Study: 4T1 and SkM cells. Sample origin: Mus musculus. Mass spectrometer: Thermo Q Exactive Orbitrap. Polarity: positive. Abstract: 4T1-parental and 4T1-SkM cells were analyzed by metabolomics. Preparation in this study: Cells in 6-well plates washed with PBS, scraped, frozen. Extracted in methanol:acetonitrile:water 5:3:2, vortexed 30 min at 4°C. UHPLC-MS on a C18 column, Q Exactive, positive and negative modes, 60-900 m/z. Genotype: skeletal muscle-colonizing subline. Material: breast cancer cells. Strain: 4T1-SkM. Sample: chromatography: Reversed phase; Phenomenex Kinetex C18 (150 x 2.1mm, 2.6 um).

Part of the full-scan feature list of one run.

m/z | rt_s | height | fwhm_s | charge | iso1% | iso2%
179.933 | 40 | 2.1e5 | 2 | - | - | -
732.515 | 40 | 2.1e5 | 1 | - | - | -
181.930 | 40 | 1.9e5 | 2 | - | - | -
412.738 | 40 | 1.9e5 | 3 | - | - | -
790.473 | 40 | 1.7e5 | 1 | - | - | -
358.774 | 40 | 1.6e5 | 2 | - | - | -
264.014 | 40 | 1.6e5 | 2 | - | - | -
128.069 | 40 | 1.5e5 | 2 | - | - | -
612.606 | 40 | 1.5e5 | 2 | - | - | -
788.479 | 40 | 1.5e5 | 1 | - | - | -
590.608 | 40 | 1.4e5 | 2 | - | - | -
338.050 | 40 | 1.3e5 | 1 | - | - | -
670.565 | 40 | 1.3e5 | 1 | - | - | -
706.526 | 40 | 1.3e5 | 2 | - | - | -
646.571 | 40 | 1.2e5 | 2 | - | - | -
748.512 | 40 | 1.1e5 | 2 | - | - | -
145.985 | 40 | 1.1e5 | 3 | - | - | -
288.768 | 40 | 1.1e5 | 1 | - | - | -
100.917 | 40 | 1.1e5 | 2 | - | - | -
528.655 | 40 | 1.0e5 | 2 | - | - | -
636.588 | 40 | 9.7e4 | 1 | - | - | -
263.915 | 40 | 9.0e4 | 3 | - | - | -
512.681 | 40 | 4.6e5 | 2 | - | - | -
378.776 | 40 | 4.5e5 | 3 | - | - | -
664.528 | 40 | 4.5e5 | 1 | - | - | -
506.626 | 40 | 4.2e5 | 2 | - | - | -
436.687 | 40 | 4.2e5 | 2 | - | - | -
494.646 | 40 | 4.2e5 | 1 | - | - | -
552.604 | 40 | 4.0e5 | 1 | - | - | -
90.055 | 40 | 4.0e5 | 3 | - | - | -
386.714 | 40 | 3.8e5 | 2 | - | - | -
504.628 | 40 | 3.8e5 | 2 | - | - | -
564.584 | 40 | 3.7e5 | 1 | - | - | -
610.563 | 40 | 3.7e5 | 1 | - | - | -
782.441 | 40 | 3.6e5 | 1 | - | - | -
780.445 | 40 | 3.6e5 | 1 | - | - | -
690.552 | 40 | 3.4e5 | 2 | - | - | -
544.616 | 40 | 3.2e5 | 1 | - | - | -
632.593 | 40 | 3.2e5 | 2 | - | - | -
392.706 | 40 | 3.0e5 | 2 | - | - | -
508.623 | 40 | 3.0e5 | 1 | - | - | -
450.664 | 40 | 2.9e5 | 2 | - | - | -
662.530 | 40 | 2.9e5 | 1 | - | - | -
688.555 | 40 | 2.8e5 | 2 | - | - | -
784.439 | 40 | 2.7e5 | 1 | - | - | -
624.540 | 40 | 2.7e5 | 1 | - | - | -
668.522 | 40 | 2.7e5 | 1 | - | - | -
378.729 | 40 | 2.7e5 | 2 | - | - | -
622.543 | 40 | 2.7e5 | 1 | - | - | -
169.058 | 40 | 2.5e5 | 3 | - | - | -
566.581 | 40 | 2.5e5 | 2 | - | - | -
460.713 | 40 | 2.4e5 | 2 | - | - | -
692.550 | 40 | 2.4e5 | 2 | - | - | -
576.631 | 40 | 2.4e5 | 2 | - | - | -
262.859 | 40 | 2.4e5 | 5 | - | - | -
444.673 | 40 | 2.3e5 | 2 | - | - | -
550.654 | 40 | 2.3e5 | 2 | - | - | -
530.652 | 40 | 2.3e5 | 2 | - | - | -
562.587 | 40 | 2.3e5 | 2 | - | - | -
634.590 | 40 | 2.3e5 | 2 | - | - | -
724.483 | 40 | 2.2e5 | 1 | - | - | -
610.610 | 40 | 2.2e5 | 1 | - | - | -
470.696 | 40 | 2.1e5 | 2 | - | - | -
494.693 | 40 | 2.0e5 | 2 | - | - | -
474.691 | 40 | 2.0e5 | 3 | - | - | -
240.859 | 40 | 2.0e5 | 5 | - | - | -
320.770 | 40 | 2.0e5 | 1 | - | - | -
450.712 | 40 | 1.9e5 | 3 | - | - | -
842.446 | 40 | 1.9e5 | 1 | - | - | -
532.649 | 40 | 1.8e5 | 2 | - | - | -
786.435 | 40 | 1.8e5 | 1 | - | - | -
202.856 | 40 | 1.8e5 | 2 | - | - | -
844.441 | 40 | 1.8e5 | 1 | - | - | -
608.613 | 40 | 1.7e5 | 2 | - | - | -
694.547 | 40 | 1.7e5 | 2 | - | - | -
588.611 | 40 | 1.5e5 | 2 | - | - | -
628.599 | 40 | 1.4e5 | 2 | - | - | -
416.732 | 40 | 1.3e5 | 3 | - | - | -
784.486 | 40 | 1.2e5 | 2 | - | - | -
668.569 | 40 | 1.2e5 | 1 | - | - | -
510.620 | 40 | 1.2e5 | 1 | - | - | -
219.026 | 40 | 1.2e5 | 2 | - | - | -
648.567 | 40 | 1.1e5 | 2 | - | - | -
452.709 | 40 | 1.1e5 | 2 | - | - | -
708.522 | 40 | 1.1e5 | 1 | - | - | -
452.661 | 40 | 1.1e5 | 1 | - | - | -
448.714 | 40 | 1.0e5 | 2 | - | - | -
578.628 | 40 | 8.8e4 | 2 | - | - | -
592.605 | 40 | 8.6e4 | 2 | - | - | -
329.923 | 40 | 8.3e4 | 2 | - | - | -
320.818 | 40 | 3.8e5 | 3 | - | - | -
205.068 | 40 | 3.1e5 | 3 | - | - | -
120.065 | 40 | 2.8e5 | 2 | - | - | -
552.651 | 40 | 2.4e5 | 2 | - | - | -
214.006 | 40 | 2.4e5 | 3 | - | - | -
492.696 | 40 | 2.3e5 | 2 | - | - | -
276.836 | 40 | 2.2e5 | 4 | - | - | -
271.964 | 40 | 2.1e5 | 2 | - | - | -
191.040 | 40 | 2.0e5 | 3 | - | - | -
634.637 | 40 | 1.4e5 | 3 | - | - | -
786.482 | 40 | 1.2e5 | 1 | - | - | -
666.570 | 40 | 1.2e5 | 1 | - | - | -
249.983 | 40 | 9.7e4 | 2 | - | - | -
164.029 | 40 | 9.3e4 | 2 | - | - | -
632.640 | 40 | 8.9e4 | 2 | - | - | -
846.485 | 40 | 6.9e4 | 2 | - | - | -
670.614 | 40 | 5.7e4 | 4 | - | - | -
752.551 | 40 | 5.5e4 | 1 | - | - | -
578.675 | 41 | 2.0e5 | 3 | - | - | -
520.717 | 41 | 2.0e5 | 4 | - | - | -
636.634 | 41 | 1.1e5 | 2 | - | - | -
694.592 | 41 | 1.1e5 | 2 | - | - | -
336.792 | 41 | 1.0e5 | 2 | - | - | -
532.696 | 41 | 8.0e4 | 2 | - | - | -
178.009 | 41 | 6.7e4 | 3 | - | - | -
658.615 | 41 | 6.7e4 | 1 | - | - | -
476.735 | 41 | 6.5e4 | 3 | - | - | -
696.589 | 41 | 5.4e4 | 3 | - | - | -
124.038 | 41 | 4.7e4 | 1 | - | - | -
518.720 | 41 | 4.0e5 | 3 | - | - | -
202.904 | 41 | 3.8e5 | 6 | - | - | -
496.738 | 41 | 3.8e5 | 4 | - | - | -
274.839 | 41 | 3.5e5 | 5 | - | - | -
126.022 | 41 | 3.2e5 | 2 | - | - | -
516.723 | 41 | 3.2e5 | 4 | - | - | -
576.678 | 41 | 2.8e5 | 3 | - | - | -
458.764 | 41 | 2.8e5 | 5 | - | - | -
460.761 | 41 | 2.7e5 | 5 | - | - | -
102.055 | 41 | 2.6e5 | 33 | - | - | -
148.114 | 41 | 2.6e5 | 2 | - | - | -
494.741 | 41 | 2.6e5 | 5 | - | - | -
574.681 | 41 | 2.1e5 | 3 | - | - | -
333.965 | 41 | 1.7e5 | 2 | - | - | -
498.734 | 41 | 1.6e5 | 4 | - | - | -
636.682 | 41 | 1.1e5 | 3 | - | - | -
534.694 | 41 | 1.1e5 | 2 | - | - | -
306.870 | 41 | 1.1e5 | 5 | - | - | -
418.777 | 41 | 9.4e4 | 3 | - | - | -
462.758 | 41 | 8.7e4 | 4 | - | - | -
416.780 | 41 | 8.3e4 | 3 | - | - | -
696.637 | 41 | 7.9e4 | 3 | - | - | -
391.923 | 41 | 7.5e4 | 2 | - | - | -
660.660 | 41 | 7.3e4 | 2 | - | - | -
592.652 | 41 | 6.5e4 | 3 | - | - | -
718.619 | 41 | 6.5e4 | 2 | - | - | -
594.649 | 41 | 6.2e4 | 2 | - | - | -
536.691 | 41 | 5.7e4 | 2 | - | - | -
127.075 | 41 | 5.5e4 | 2 | - | - | -
424.784 | 41 | 5.5e4 | 4 | - | - | -
650.610 | 41 | 5.0e4 | 1 | - | - | -
554.696 | 41 | 4.7e4 | 3 | - | - | -
218.878 | 41 | 4.0e4 | 3 | - | - | -
500.732 | 41 | 4.0e4 | 3 | - | - | -
289.944 | 41 | 3.8e4 | 2 | - | - | -
344.844 | 41 | 4.5e5 | 4 | - | - | -
380.821 | 41 | 3.6e5 | 5 | - | - | -
170.042 | 41 | 3.3e5 | 2 | - | - | -
402.803 | 41 | 2.9e5 | 5 | - | - | -
358.821 | 41 | 2.2e5 | 4 | - | - | -
520.764 | 41 | 1.9e5 | 4 | - | - | -
580.720 | 41 | 1.8e5 | 4 | - | - | -
144.952 | 41 | 1.8e5 | 5 | - | - | -
556.741 | 41 | 1.8e5 | 4 | - | - | -
558.738 | 41 | 1.7e5 | 3 | - | - | -
311.983 | 41 | 1.7e5 | 3 | - | - | -
133.074 | 41 | 1.6e5 | 2 | - | - | -
114.066 | 41 | 1.6e5 | 63 | - | - | -
129.066 | 41 | 1.6e5 | 3 | - | - | -
638.679 | 41 | 1.6e5 | 4 | - | - | -
440.776 | 41 | 1.5e5 | 4 | - | - | -
216.880 | 41 | 1.2e5 | 5 | - | - | -
290.001 | 41 | 1.0e5 | 2 | - | - | -
112.062 | 41 | 9.9e4 | 2 | - | - | -
196.877 | 41 | 9.0e4 | 3 | - | - | -
160.920 | 41 | 7.5e4 | 3 | - | - | -
409.959 | 41 | 6.5e4 | 2 | - | - | -
620.739 | 41 | 6.3e4 | 3 | - | - | -
326.014 | 41 | 6.2e4 | 3 | - | - | -
474.738 | 41 | 6.2e4 | 4 | - | - | -
478.779 | 41 | 6.0e4 | 2 | - | - | -
431.941 | 41 | 5.6e4 | 2 | - | - | -
266.877 | 41 | 5.5e4 | 3 | - | - | -
542.746 | 41 | 5.2e4 | 3 | - | - | -
596.693 | 41 | 5.2e4 | 3 | - | - | -
280.878 | 41 | 4.5e4 | 2 | - | - | -
654.652 | 41 | 4.3e4 | 3 | - | - | -
698.634 | 41 | 4.1e4 | 3 | - | - | -
484.787 | 41 | 4.0e4 | 2 | - | - | -
480.842 | 42 | 4.3e5 | 2 | - | - | -
338.902 | 42 | 4.2e5 | 3 | - | - | -
440.824 | 42 | 4.2e5 | 3 | - | - | -
196.961 | 42 | 4.2e5 | 3 | - | - | -
498.782 | 42 | 3.6e5 | 3 | - | - | -
336.839 | 42 | 3.2e5 | 4 | - | - | -
462.806 | 42 | 2.6e5 | 4 | - | - | -
622.783 | 42 | 2.4e5 | 3 | - | - | -
500.779 | 42 | 2.2e5 | 3 | - | - | -
323.011 | 42 | 2.1e5 | 3 | - | - | -
640.723 | 42 | 1.8e5 | 3 | - | - | -
578.723 | 42 | 1.7e5 | 4 | - | - | -
